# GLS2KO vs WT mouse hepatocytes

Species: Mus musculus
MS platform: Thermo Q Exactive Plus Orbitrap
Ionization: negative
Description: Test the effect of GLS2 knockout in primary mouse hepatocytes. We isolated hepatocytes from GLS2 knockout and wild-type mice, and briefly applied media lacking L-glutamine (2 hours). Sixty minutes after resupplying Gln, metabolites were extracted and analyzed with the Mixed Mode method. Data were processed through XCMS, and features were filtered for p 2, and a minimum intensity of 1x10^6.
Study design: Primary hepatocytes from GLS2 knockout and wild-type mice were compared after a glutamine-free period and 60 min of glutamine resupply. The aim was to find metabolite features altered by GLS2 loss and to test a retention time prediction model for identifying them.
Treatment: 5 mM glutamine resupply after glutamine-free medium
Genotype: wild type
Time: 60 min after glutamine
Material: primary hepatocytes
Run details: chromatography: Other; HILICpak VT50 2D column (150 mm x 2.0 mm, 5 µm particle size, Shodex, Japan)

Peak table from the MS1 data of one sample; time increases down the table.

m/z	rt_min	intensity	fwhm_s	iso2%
112.9697	7.45	4.5e4	5	-
114.9365	7.46	1.7e5	24	-
113.0031	7.46	8.3e4	5	-
113.0252	7.46	4.2e4	11	-
249.9645	7.48	1.9e5	61	-
113.1085	7.48	1.7e5	5	-
112.9685	7.48	4.4e4	5	-
126.8850	7.48	3.8e4	15	-
719.8638	7.49	4.4e4	19	-
753.8593	7.51	4.0e4	27	-
724.8778	7.52	2.0e5	50	6
113.0027	7.54	5.5e4	14	-
126.9252	7.54	4.6e4	11	-
84.9910	7.55	4.7e4	43	-
118.0512	7.55	3.8e4	19	-
386.9410	7.57	3.7e4	47	-
113.1086	7.58	2.1e5	3	-
127.0512	7.58	1.6e5	5	-
242.0653	7.58	5.3e4	33	-
113.1090	7.61	1.6e5	5	-
127.0520	7.61	1.3e5	5	-
113.1095	7.61	1.0e5	5	-
112.8637	7.63	1.4e5	6	-
118.0513	7.66	5.3e4	31	-
112.8632	7.69	2.6e5	4	-
792.8666	7.69	1.4e5	48	-
860.8556	7.69	8.0e4	47	-
928.8414	7.69	5.3e4	46	-
758.8738	7.69	4.8e4	39	-
826.8604	7.69	4.0e4	18	-
113.1094	7.75	8.6e4	6	-
113.1082	7.76	1.3e5	5	-
114.9365	7.82	2.2e5	21	-
116.9348	7.82	1.0e5	35	-
69.0096	7.82	7.2e4	57	-
126.9519	7.82	3.9e4	16	-
126.8589	7.88	4.0e4	19	-
126.9255	7.94	5.8e4	10	-
126.8851	7.97	6.9e4	6	-
126.9249	7.97	5.8e4	4	-
